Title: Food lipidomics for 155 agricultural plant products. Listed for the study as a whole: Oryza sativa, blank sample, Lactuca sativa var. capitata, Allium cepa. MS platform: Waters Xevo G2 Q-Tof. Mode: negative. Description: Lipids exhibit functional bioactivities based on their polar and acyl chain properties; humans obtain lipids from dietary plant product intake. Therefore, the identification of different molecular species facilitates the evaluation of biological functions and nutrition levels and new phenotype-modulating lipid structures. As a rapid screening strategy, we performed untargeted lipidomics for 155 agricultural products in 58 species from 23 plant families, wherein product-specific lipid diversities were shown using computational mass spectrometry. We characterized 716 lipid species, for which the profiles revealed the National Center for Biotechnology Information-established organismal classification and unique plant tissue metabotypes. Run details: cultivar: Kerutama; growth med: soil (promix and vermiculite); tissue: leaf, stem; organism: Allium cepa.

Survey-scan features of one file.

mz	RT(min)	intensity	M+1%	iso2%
869.4619	2.16	4.3e2	-	-
865.4864	2.16	3.1e2	-	-
263.8891	2.17	3.3e2	-	-
134.8669	2.17	1.9e2	-	-
195.8126	2.17	5.9e2	-	-
678.3594	2.18	3.9e2	-	-
320.7158	2.18	2.7e2	-	-
695.4820	2.21	3.1e2	-	-
223.8407	2.21	2.8e2	-	-
297.8736	2.21	2.3e2	-	-
322.7147	2.21	2.1e2	-	-
160.8456	2.21	2.0e2	-	-
199.8045	2.21	3.3e2	-	-
101.9365	2.21	2.5e2	-	-
257.8162	2.22	3.9e2	-	-
158.9761	2.22	8.3e2	-	-
197.8094	2.23	7.6e2	-	-
550.3549	2.23	3.4e2	-	-
671.4683	2.23	4.4e2	-	-
159.9810	2.23	2.1e2	-	-
210.9537	2.23	2.1e2	-	-
669.4602	2.24	4.7e2	-	-
123.0559	2.24	4.2e2	-	-
144.8828	2.24	2.9e2	-	-
160.8422	2.24	2.8e2	-	-
129.9370	2.24	1.9e2	-	-
271.2306	2.24	4.1e2	-	-
162.8368	2.25	2.4e2	-	-
741.4325	2.25	1.9e2	-	-
221.8453	2.25	7.4e2	-	-
670.4586	2.25	2.2e2	-	-
127.0500	2.26	4.7e2	-	-
663.4173	2.26	2.7e2	-	-
672.4771	2.26	2.0e2	-	-
660.4311	2.26	8.0e2	-	-
661.4245	2.27	4.7e2	41	-
693.4517	2.28	5.0e2	-	-
286.7552	2.28	2.0e2	-	-
322.7254	2.28	1.9e2	-	-
261.8914	2.28	4.3e2	-	-
611.3754	2.29	3.6e2	-	-
695.4669	2.29	4.4e2	-	-
812.5202	2.29	3.8e2	-	-
812.5068	2.30	3.8e2	-	-
144.9226	2.30	3.0e2	-	-
195.8139	2.30	5.1e2	-	-
322.7137	2.30	3.3e2	-	-
324.7167	2.30	2.8e2	-	-
591.2652	2.30	2.6e2	-	-
669.4590	2.31	3.6e2	-	-
879.5164	2.31	2.6e2	-	-
174.9537	2.31	2.5e2	-	-
142.8849	2.31	2.2e2	-	-
910.5317	2.31	2.0e2	-	-
257.8184	2.32	6.6e2	-	-
160.8415	2.32	3.3e2	-	-
199.7985	2.32	3.0e2	-	-
868.4348	2.33	4.4e2	-	-
805.4014	2.33	3.4e2	-	-
261.8964	2.33	3.4e2	-	-
756.4624	2.34	3.2e2	-	-
144.8819	2.34	4.9e2	-	-
255.8261	2.35	4.5e2	-	-
153.8658	2.35	3.7e2	-	-
123.0554	2.35	2.6e2	-	-
377.1438	2.36	4.1e2	-	-
322.7193	2.36	3.4e2	-	-
223.8416	2.36	3.1e2	-	-
1011.5620	2.36	3.0e2	-	-
746.4640	2.36	4.7e2	-	-
259.8162	2.36	4.5e2	-	-
767.4585	2.36	3.7e2	-	-
101.9322	2.36	1.9e2	-	-
849.5165	2.37	5.3e2	-	-
195.8062	2.37	7.0e2	-	-
671.4656	2.37	4.4e2	-	-
755.4242	2.38	8.4e2	-	-
669.4535	2.38	3.4e2	-	-
672.4781	2.38	3.2e2	-	-
757.3987	2.38	2.7e2	-	-
782.4430	2.39	4.6e2	-	-
853.4918	2.39	2.6e2	-	-
199.8044	2.39	4.2e2	-	-
659.4125	2.40	8.4e2	-	-
676.4262	2.40	2.8e2	-	-
852.5008	2.41	2.6e2	-	-
637.3987	2.41	2.4e2	-	-
849.5307	2.41	2.3e2	-	-
799.4853	2.41	3.6e2	-	-
662.4159	2.41	3.1e2	-	-
636.3866	2.42	4.0e2	-	-
159.9731	2.42	2.8e2	-	-
724.4789	2.42	2.2e2	-	-
136.0514	2.42	2.1e2	-	-
853.4792	2.42	5.4e2	-	-
764.4279	2.42	2.2e2	-	-
144.9202	2.43	3.5e2	-	-
647.4349	2.43	3.8e2	-	-
109.0415	2.44	7.3e2	-	-
261.8906	2.44	3.8e2	-	-
